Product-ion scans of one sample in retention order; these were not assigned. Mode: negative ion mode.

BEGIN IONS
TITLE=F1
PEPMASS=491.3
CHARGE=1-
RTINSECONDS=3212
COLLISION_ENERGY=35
474.4 12
473.4 19
456.2 24
454.1 9
330.3 50
329.3 100
313.3 10
311.3 27
294.3 17
293.3 37
END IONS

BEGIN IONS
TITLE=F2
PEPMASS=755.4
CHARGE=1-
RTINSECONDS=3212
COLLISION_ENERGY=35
737.4 45
733.5 85
719.4 58
716.3 47
710.2 42
709.5 100
696.9 27
658.8 33
449.5 36
443.1 35
END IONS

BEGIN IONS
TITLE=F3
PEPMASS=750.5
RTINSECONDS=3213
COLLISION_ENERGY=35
690.5 100
END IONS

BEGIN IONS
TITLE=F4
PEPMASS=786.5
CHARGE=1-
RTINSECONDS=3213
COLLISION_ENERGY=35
701.5 72
700.5 100
699.4 23
437.4 7
420.3 13
419.2 13
END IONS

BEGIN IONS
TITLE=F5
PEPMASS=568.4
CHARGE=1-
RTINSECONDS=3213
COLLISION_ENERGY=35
532.1 8
522.0 4
508.5 100
END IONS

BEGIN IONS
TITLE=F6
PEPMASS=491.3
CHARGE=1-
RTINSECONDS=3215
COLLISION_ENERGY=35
474.4 19
473.4 12
456.2 27
454.3 15
330.3 100
329.2 88
312.3 15
311.4 13
294.3 12
293.3 14
END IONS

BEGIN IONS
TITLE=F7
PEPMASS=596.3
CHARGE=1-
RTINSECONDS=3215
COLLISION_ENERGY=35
560.1 5
536.3 100
END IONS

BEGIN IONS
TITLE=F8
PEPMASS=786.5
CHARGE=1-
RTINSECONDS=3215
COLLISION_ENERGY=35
701.6 48
700.5 100
699.6 12
420.4 11
419.3 12
END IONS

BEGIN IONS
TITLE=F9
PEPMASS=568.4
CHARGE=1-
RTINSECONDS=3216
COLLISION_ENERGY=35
508.4 100
343.3 6
END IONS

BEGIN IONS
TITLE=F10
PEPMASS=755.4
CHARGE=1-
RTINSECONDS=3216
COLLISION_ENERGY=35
738.3 27
737.0 47
734.1 47
733.4 56
719.0 100
683.0 27
650.7 27
593.5 40
581.4 29
579.5 33
END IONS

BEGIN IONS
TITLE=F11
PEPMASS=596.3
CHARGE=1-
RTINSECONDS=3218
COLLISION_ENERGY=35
536.4 100
END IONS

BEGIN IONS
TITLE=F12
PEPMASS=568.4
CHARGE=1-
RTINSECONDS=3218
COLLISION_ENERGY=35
531.9 6
508.4 100
END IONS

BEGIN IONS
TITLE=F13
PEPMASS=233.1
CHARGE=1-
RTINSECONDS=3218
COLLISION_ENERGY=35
215.1 100
END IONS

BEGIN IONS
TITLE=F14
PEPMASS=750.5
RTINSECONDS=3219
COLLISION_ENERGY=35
732.6 7
728.7 10
706.4 4
690.5 100
END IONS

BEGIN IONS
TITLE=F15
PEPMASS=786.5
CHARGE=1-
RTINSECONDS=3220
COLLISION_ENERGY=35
699.4 100
419.3 10
417.3 8
283.3 4
END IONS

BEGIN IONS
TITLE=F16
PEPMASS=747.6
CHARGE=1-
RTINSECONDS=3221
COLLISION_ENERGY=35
711.3 5
687.6 100
END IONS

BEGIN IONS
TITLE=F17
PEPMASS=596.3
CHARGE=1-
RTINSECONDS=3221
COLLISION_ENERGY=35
560.1 5
536.4 100
END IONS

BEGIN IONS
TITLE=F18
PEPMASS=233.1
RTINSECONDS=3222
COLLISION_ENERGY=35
215.2 100
END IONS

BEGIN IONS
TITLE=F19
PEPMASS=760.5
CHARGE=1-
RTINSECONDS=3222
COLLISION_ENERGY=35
673.5 100
437.3 4
419.3 4
391.3 7
END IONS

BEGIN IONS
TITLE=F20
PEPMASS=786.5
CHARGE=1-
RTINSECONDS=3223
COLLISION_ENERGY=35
699.5 100
419.3 13
417.2 7
283.4 5
END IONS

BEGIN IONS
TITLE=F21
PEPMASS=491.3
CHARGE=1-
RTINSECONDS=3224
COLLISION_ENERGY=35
473.3 19
456.2 4
431.3 14
401.2 5
391.4 13
329.3 100
313.3 12
311.4 9
293.3 12
229.1 7
END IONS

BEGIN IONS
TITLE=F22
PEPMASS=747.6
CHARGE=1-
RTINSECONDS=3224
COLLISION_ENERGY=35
687.7 100
END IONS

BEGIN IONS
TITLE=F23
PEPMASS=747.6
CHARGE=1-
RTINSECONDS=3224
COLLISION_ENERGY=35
733.6 7
730.5 4
688.7 100
661.6 10
440.1 6
END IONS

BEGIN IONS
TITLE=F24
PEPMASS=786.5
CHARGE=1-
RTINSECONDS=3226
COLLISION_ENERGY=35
699.4 100
419.3 11
417.4 7
283.3 6
END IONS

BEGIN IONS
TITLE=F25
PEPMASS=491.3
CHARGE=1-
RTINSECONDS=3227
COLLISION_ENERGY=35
473.3 17
456.1 5
431.2 15
401.2 10
391.3 11
329.3 100
313.2 15
311.3 13
293.3 12
229.2 11
END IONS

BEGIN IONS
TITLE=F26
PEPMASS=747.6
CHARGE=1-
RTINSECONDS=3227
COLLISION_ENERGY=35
687.6 100
END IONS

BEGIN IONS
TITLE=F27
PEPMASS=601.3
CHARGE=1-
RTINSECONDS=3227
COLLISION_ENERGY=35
583.3 32
565.2 100
555.3 34
539.2 11
537.4 21
533.5 15
501.3 12
468.4 27
315.2 14
253.1 17
END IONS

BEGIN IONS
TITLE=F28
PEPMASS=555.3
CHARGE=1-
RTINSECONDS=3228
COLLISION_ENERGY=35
536.9 35
519.0 19
517.0 17
509.4 11
495.3 35
487.1 12
477.3 22
465.3 100
447.3 15
435.2 12
END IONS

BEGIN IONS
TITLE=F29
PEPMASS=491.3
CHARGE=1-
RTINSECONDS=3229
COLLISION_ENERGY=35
473.4 17
455.3 5
431.2 12
401.2 8
391.2 15
329.3 100
313.3 20
311.3 10
293.3 13
229.2 11
END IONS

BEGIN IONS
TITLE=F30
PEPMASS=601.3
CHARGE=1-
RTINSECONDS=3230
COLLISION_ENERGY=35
583.5 38
582.9 45
565.3 100
562.7 17
557.2 23
555.5 26
554.9 60
551.5 21
513.5 18
331.2 19
END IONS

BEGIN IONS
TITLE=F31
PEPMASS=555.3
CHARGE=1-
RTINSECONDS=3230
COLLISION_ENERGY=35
537.3 33
524.9 16
519.3 23
507.4 16
495.0 26
477.0 14
465.3 100
459.2 16
457.3 12
447.3 25
END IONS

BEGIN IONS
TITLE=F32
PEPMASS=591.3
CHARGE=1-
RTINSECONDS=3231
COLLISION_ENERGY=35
555.0 5
537.2 6
501.5 5
495.2 5
483.5 5
477.2 7
465.3 100
447.4 72
435.1 5
375.3 7
END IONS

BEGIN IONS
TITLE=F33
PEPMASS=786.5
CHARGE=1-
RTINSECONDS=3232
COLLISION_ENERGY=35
700.5 53
699.5 100
437.3 6
420.4 5
419.3 16
417.3 8
415.2 4
283.3 5
END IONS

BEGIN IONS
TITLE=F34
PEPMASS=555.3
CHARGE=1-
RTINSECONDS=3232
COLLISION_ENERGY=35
537.3 12
536.7 15
519.2 11
495.2 46
477.3 7
465.3 100
463.4 10
459.4 6
447.4 24
435.0 12
END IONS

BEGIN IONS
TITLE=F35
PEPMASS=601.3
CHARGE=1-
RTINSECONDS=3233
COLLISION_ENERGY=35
580.1 18
573.1 23
565.1 64
555.0 100
551.3 31
511.2 13
506.5 11
479.3 13
465.7 12
367.1 18
END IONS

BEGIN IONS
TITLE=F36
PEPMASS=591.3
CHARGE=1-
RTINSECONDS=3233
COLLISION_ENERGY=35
573.1 7
537.4 6
507.3 5
495.3 11
477.3 9
465.2 100
459.3 6
447.4 72
435.1 18
417.4 4
END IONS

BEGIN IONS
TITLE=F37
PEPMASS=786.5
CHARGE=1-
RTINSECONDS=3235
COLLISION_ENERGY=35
700.5 94
699.4 100
437.4 4
420.3 7
419.4 13
418.3 5
417.3 10
283.4 5
281.4 4
END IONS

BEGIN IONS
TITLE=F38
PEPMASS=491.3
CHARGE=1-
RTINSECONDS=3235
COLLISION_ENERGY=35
474.5 15
473.4 17
456.3 14
391.3 16
330.4 60
329.3 100
313.3 26
311.3 13
293.4 13
229.2 14
END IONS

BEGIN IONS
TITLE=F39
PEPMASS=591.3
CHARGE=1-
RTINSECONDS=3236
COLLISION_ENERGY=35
572.6 6
555.2 6
537.3 5
495.4 12
477.2 7
465.2 100
459.5 8
447.3 60
435.4 6
367.2 15
END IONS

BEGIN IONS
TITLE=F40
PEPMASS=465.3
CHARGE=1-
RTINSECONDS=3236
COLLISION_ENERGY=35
447.4 100
375.3 13
END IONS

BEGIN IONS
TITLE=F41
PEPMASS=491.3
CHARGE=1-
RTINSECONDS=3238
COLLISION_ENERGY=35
474.4 11
473.4 23
391.2 23
330.4 43
329.3 100
314.4 9
313.3 38
311.3 15
293.3 13
229.2 17
END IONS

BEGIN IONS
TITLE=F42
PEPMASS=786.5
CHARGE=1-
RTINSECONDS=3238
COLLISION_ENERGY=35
700.4 83
699.4 100
437.6 4
420.3 6
419.4 13
417.3 12
283.3 7
281.3 5
END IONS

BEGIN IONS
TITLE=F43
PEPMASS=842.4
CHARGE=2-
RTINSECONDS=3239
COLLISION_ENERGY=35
1365.4 12
1364.4 17
827.6 18
821.1 42
820.4 60
811.9 10
789.4 10
682.0 49
673.5 12
660.0 100
END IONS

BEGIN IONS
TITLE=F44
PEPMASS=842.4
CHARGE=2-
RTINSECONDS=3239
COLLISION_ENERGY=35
1365.5 11
1364.5 20
827.6 17
820.6 93
811.6 26
789.5 13
682.1 38
673.2 11
660.1 100
537.9 15
END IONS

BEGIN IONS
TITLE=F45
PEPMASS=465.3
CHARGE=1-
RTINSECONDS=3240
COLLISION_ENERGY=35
447.3 100
375.4 8
END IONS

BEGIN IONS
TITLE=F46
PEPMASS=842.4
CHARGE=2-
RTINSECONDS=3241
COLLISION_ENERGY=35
1365.5 23
1364.5 43
821.1 19
820.4 100
811.5 29
789.5 19
682.6 13
681.8 49
660.5 35
659.9 82
END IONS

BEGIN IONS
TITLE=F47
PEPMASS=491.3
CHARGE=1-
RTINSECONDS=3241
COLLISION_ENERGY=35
473.3 19
456.2 7
391.3 14
330.4 34
329.3 100
314.4 8
313.3 36
311.3 14
293.3 12
229.2 15
END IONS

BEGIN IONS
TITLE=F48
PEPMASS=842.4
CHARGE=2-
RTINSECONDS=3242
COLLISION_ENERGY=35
1365.4 15
1364.4 16
827.7 11
821.5 12
820.6 87
811.5 22
798.7 12
789.7 13
682.1 65
660.1 100
END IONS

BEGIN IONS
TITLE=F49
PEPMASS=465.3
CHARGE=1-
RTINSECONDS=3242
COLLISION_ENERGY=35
447.3 100
375.3 10
END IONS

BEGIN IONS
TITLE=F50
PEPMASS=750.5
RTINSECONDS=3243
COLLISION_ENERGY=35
728.5 5
690.6 100
689.8 12
END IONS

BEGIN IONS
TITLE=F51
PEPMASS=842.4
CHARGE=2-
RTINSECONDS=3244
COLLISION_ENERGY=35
1408.5 10
1364.5 24
1320.6 12
820.6 100
811.4 12
704.0 12
682.5 13
681.7 24
660.5 27
659.8 43
END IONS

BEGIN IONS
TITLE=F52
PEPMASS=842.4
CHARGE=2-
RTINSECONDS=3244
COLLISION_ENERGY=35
1409.4 6
1365.5 15
1364.3 11
820.7 100
812.1 12
811.4 15
799.1 6
682.0 38
673.5 8
660.1 58
END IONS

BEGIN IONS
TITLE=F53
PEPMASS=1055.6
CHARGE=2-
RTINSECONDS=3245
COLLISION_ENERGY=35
1986.1 35
1977.4 100
END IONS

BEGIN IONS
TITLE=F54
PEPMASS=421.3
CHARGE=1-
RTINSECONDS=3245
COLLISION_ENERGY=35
386.3 5
385.3 10
377.0 5
374.9 68
357.3 100
329.2 6
END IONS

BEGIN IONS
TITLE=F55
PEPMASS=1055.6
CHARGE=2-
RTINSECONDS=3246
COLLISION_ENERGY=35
1969.3 100
1958.8 22
1870.5 39
1040.2 59
1037.1 34
983.4 58
939.4 33
897.4 66
871.6 22
408.4 23
END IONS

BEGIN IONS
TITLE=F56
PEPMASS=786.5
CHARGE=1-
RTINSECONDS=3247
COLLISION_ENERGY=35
699.4 100
419.3 10
417.4 8
283.4 5
END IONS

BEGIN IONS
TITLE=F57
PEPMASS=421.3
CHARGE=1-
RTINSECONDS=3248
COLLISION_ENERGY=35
386.2 13
375.2 70
374.5 25
357.2 100
347.3 6
329.4 12
END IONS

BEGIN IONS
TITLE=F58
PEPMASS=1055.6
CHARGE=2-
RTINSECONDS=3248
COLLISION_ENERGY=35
1928.2 100
1034.4 5
1025.1 5
END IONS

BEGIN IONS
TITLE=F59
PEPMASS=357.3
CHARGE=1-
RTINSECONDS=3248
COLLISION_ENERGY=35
339.2 19
322.1 8
313.2 19
275.3 24
243.2 100
241.3 6
223.1 8
221.0 24
211.2 42
209.2 30
END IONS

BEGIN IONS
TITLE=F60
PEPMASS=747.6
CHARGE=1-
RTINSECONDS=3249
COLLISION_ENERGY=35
687.7 100
END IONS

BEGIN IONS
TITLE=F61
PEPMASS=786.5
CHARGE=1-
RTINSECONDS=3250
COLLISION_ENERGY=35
699.4 100
419.3 12
417.3 5
283.4 6
END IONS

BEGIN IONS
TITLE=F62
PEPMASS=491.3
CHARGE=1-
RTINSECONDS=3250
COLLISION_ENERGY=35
473.3 12
456.3 7
431.3 14
401.2 15
391.4 10
329.3 100
313.4 14
311.3 11
293.3 13
229.2 6
END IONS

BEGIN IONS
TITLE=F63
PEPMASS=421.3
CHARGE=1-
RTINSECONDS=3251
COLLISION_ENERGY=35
403.1 10
386.1 16
385.1 6
375.0 77
357.3 100
END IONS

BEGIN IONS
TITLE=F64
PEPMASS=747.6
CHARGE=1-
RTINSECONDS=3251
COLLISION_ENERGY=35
687.6 100
END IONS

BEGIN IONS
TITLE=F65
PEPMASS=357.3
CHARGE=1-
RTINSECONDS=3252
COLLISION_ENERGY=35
339.3 21
325.1 5
322.1 5
313.1 14
275.3 18
243.2 100
225.1 6
221.1 25
211.2 36
209.1 31
END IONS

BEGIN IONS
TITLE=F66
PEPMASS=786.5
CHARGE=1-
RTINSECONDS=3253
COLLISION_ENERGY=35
699.4 100
437.3 4
419.4 12
417.3 7
283.3 6
281.3 4
END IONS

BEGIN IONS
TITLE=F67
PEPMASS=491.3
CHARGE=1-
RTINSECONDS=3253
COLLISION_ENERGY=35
473.2 12
456.3 9
455.1 5
431.2 15
401.2 19
391.3 6
329.4 100
313.2 6
311.3 9
293.2 10
END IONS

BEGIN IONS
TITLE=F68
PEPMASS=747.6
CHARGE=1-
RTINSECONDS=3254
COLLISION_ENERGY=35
687.6 100
END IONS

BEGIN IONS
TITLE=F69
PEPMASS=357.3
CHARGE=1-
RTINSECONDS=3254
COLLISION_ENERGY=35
339.2 25
313.0 8
275.3 17
243.2 100
241.1 5
223.2 5
221.1 26
211.2 41
209.1 36
145.0 7
END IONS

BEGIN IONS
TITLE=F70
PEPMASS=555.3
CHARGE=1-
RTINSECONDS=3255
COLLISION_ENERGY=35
537.3 24
525.1 6
519.3 32
507.4 5
495.1 28
477.2 13
465.3 100
447.2 24
435.2 12
309.3 8
END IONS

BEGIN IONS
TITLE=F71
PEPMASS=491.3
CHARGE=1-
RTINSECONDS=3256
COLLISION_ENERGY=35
473.2 11
456.2 7
455.3 4
431.2 21
401.2 18
391.4 4
329.3 100
313.3 5
311.3 6
293.3 7
END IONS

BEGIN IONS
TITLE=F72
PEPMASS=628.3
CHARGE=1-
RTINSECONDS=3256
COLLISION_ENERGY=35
568.4 100
END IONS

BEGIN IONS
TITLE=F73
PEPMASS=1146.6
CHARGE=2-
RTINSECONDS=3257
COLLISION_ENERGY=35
1997.8 5
1124.8 100
1102.9 38
END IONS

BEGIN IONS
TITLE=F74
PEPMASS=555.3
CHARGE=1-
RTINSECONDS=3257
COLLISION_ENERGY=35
537.3 34
519.0 15
509.2 6
507.4 6
495.2 39
470.7 5
467.6 10
465.3 100
447.2 29
383.0 7
END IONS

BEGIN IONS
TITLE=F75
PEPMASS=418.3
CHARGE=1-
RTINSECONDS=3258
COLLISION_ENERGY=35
380.2 5
372.4 100
END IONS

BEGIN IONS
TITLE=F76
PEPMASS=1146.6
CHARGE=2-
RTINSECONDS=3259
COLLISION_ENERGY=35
1124.8 100
1102.9 40
END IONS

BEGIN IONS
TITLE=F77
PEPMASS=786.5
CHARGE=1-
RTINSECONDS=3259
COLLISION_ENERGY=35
700.5 61
699.5 100
419.3 17
417.2 7
283.3 5
END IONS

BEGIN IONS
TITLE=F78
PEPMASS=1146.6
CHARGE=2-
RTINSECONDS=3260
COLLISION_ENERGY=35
1124.5 100
1102.6 39
END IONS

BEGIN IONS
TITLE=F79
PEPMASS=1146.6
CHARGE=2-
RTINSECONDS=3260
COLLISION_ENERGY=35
1125.2 100
1124.5 62
1103.7 6
1102.9 50
END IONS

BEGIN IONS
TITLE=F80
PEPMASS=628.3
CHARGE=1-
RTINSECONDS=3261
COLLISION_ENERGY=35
568.3 100
END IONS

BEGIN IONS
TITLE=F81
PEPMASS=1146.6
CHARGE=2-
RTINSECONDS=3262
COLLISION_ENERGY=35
1124.7 100
1102.8 40
END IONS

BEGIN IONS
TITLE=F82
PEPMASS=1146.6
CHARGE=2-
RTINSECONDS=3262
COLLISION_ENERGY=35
1124.5 100
1102.6 46
END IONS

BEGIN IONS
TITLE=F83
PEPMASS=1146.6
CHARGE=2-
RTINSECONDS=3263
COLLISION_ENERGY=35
1983.5 19
1125.2 100
1124.5 35
1103.4 31
1102.6 14
END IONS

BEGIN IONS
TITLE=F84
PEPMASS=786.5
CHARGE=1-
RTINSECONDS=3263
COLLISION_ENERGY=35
700.4 83
699.4 100
420.2 5
419.3 16
417.3 8
283.4 6
END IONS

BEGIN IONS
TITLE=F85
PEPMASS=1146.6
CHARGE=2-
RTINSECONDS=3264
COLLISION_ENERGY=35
1125.7 59
1125.0 100
1103.7 23
1103.0 33
END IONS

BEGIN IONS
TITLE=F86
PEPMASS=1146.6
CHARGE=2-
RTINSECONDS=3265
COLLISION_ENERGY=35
1124.5 100
1102.6 44
END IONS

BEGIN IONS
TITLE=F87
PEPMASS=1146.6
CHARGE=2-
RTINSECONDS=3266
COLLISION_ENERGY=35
1124.9 100
1103.3 23
1102.6 13
END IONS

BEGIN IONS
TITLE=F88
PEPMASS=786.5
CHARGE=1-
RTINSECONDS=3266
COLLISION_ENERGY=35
700.5 85
699.5 100
420.4 5
419.4 17
417.4 7
283.3 6
281.3 6
END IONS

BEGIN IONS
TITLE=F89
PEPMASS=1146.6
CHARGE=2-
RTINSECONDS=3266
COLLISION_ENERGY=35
1125.3 100
1103.8 17
1103.0 19
END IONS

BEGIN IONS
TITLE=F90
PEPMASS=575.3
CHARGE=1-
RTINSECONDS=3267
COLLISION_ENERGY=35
521.3 4
503.2 6
479.3 6
461.3 11
455.2 4
449.2 51
443.3 14
431.3 100
419.1 6
401.3 18
END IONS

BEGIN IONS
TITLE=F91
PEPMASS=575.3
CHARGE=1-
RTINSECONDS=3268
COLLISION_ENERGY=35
539.1 6
485.4 5
479.1 6
461.1 10
449.3 43
448.7 9
443.3 11
431.3 100
419.2 8
401.4 11
END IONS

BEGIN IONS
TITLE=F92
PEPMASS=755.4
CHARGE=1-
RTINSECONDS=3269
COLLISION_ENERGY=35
746.4 95
737.8 68
711.3 100
709.7 41
704.8 41
679.5 52
622.8 54
503.0 44
405.5 44
269.1 56
END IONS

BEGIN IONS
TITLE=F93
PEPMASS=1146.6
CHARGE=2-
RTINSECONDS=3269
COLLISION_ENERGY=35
1125.4 100
1103.3 32
END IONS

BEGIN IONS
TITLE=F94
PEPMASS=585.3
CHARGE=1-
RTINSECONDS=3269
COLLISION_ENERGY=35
577.3 33
567.3 82
549.3 61
539.9 40
539.0 100
521.4 41
497.3 33
454.0 67
449.0 39
419.2 59
END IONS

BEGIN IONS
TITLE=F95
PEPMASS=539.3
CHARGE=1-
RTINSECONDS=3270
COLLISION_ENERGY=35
521.7 10
521.0 36
503.0 43
492.9 8
479.3 62
461.2 28
449.2 100
443.3 14
431.3 73
419.0 7
END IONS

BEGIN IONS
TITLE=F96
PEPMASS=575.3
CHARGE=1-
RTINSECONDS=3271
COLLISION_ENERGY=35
539.1 6
521.2 5
479.2 10
461.3 9
449.1 54
443.4 14
431.3 100
419.1 6
401.4 6
359.3 4
END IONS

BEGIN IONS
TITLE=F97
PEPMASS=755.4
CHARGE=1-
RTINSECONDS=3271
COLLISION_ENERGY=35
737.0 74
735.6 92
719.4 100
708.9 51
695.2 71
669.4 86
529.9 94
385.0 71
381.3 49
332.3 33
END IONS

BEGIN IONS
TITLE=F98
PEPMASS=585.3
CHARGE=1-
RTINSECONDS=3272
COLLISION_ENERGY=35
567.2 23
548.5 26
547.0 16
539.1 100
537.5 12
531.1 12
521.1 26
512.7 14
449.3 24
419.0 33
END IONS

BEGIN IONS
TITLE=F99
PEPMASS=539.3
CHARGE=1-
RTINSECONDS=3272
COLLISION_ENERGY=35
521.1 41
503.2 21
493.0 10
479.2 63
478.1 5
461.3 15
449.2 100
443.5 10
431.3 41
419.4 6
END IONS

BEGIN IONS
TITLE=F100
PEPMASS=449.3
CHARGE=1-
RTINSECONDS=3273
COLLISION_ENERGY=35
431.3 100
414.2 5
END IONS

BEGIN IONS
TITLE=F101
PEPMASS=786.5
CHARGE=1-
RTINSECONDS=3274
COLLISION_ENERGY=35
699.4 100
419.3 14
417.3 6
283.4 4
END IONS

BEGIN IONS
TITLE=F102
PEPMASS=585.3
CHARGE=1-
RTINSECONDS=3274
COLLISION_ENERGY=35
567.5 12
564.9 28
554.0 21
550.0 11
539.0 100
521.0 37
517.1 18
448.8 8
419.1 24
391.3 12
END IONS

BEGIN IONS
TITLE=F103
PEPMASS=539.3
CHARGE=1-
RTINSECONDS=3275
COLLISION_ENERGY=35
521.3 35
503.2 26
479.3 43
478.6 8
461.2 24
449.0 100
443.4 12
431.4 70
419.2 9
311.2 5
END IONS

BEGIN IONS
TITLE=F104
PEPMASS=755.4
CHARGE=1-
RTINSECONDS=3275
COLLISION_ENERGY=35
736.9 93
721.5 43
719.2 63
711.1 61
708.9 46
697.4 62
693.2 50
679.5 100
659.4 59
612.9 56
END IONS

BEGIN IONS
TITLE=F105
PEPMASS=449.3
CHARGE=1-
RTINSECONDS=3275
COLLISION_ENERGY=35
431.2 100
414.2 5
END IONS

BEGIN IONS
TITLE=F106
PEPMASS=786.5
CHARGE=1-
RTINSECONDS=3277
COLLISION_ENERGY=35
699.4 100
419.3 11
417.3 6
END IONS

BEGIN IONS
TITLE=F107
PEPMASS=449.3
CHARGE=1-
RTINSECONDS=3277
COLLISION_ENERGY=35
431.3 100
414.1 6
END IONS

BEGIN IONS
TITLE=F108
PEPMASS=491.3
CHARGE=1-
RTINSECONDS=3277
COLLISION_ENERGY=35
473.3 7
456.2 6
431.2 5
401.2 9
391.3 5
329.2 100
311.3 6
END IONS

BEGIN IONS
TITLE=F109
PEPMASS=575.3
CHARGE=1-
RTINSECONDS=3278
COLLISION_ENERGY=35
521.3 9
479.2 12
461.3 12
450.3 13
449.1 68
443.4 10
432.3 33
431.3 100
419.1 8
401.4 6
END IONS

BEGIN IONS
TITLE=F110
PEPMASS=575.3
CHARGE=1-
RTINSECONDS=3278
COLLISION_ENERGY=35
540.2 11
479.1 11
461.1 8
450.2 39
449.1 49
443.4 12
433.3 14
432.3 60
431.3 100
401.5 10
END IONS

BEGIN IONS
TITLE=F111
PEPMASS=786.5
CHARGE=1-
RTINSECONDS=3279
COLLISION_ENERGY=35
699.4 100
419.3 14
417.3 7
283.4 6
281.3 4
END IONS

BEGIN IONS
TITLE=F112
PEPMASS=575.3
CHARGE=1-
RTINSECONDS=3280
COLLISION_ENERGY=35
521.3 9
479.0 12
461.3 9
450.2 18
449.1 75
443.3 13
432.3 36
431.3 100
419.2 10
401.3 9
END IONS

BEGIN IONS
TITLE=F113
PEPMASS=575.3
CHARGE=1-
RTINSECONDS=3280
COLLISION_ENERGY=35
540.2 11
479.1 10
462.2 9
461.0 9
450.1 37
449.1 52
443.4 10
433.4 15
432.3 51
431.3 100
END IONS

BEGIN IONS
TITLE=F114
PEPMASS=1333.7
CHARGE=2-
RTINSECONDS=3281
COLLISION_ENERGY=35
1311.7 100
1289.8 46
END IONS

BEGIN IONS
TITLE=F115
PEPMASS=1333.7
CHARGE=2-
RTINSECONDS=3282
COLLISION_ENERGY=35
1311.7 100
1290.2 10
1289.6 35
END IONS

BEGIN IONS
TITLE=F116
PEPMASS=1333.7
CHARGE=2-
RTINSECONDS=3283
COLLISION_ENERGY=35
1312.1 100
1290.2 45
END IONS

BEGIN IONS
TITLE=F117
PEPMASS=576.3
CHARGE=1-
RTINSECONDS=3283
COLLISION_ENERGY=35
539.0 14
521.2 7
479.2 18
461.2 9
450.3 19
449.1 81
443.4 11
432.4 38
431.3 100
401.4 7
END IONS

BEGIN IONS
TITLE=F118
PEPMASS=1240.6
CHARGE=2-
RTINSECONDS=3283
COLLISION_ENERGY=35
1218.8 100
1196.8 55
END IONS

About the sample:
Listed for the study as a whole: food metagenome, blank sample
Instrument: LTQ-FT (Thermo Fisher Scientific)
Run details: food: Bread; organism: food metagenome
Study: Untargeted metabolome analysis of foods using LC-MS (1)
